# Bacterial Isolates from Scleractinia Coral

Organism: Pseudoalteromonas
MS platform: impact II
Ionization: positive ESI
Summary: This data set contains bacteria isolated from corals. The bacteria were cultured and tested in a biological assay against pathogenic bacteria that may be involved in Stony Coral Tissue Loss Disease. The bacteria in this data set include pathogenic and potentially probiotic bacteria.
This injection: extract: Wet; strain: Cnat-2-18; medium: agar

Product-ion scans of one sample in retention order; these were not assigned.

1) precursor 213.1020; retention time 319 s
```
82.065 = 4
86.096 = 5
116.049 = 5
122.084 = 12
145.076 = 12
165.138 = 13
185.107 = 13
213.102 = 100
```

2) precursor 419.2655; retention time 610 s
```
137.046 = 100
401.255 = 11
419.264 = 44
```

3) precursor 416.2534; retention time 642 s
```
86.096 = 7
120.081 = 5
217.134 = 19
372.261 = 100
416.251 = 64
```

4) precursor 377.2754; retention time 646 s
```
86.096 = 99
168.101 = 100
185.129 = 40
203.138 = 47
209.128 = 51
268.262 = 25
292.202 = 74
302.186 = 48
```

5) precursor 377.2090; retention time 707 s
```
83.060 = 6
110.071 = 100
156.077 = 38
280.264 = 4
```

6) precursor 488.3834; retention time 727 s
```
110.071 = 12
183.148 = 2
304.228 = 19
306.243 = 100
```

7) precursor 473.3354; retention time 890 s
```
86.096 = 5
138.053 = 18
175.086 = 34
221.093 = 22
473.335 = 100
```

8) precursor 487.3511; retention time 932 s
```
138.053 = 21
175.087 = 5
487.350 = 100
```

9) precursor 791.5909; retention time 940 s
```
188.068 = 3
390.298 = 97
422.270 = 10
424.282 = 100
```

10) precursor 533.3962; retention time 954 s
```
103.054 = 5
120.081 = 100
136.077 = 13
374.306 = 27
533.392 = 42
```

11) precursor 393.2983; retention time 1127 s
```
70.065 = 3
149.023 = 100
393.298 = 81
```

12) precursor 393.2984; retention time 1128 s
```
113.132 = 4
149.023 = 100
167.034 = 14
393.297 = 34
```
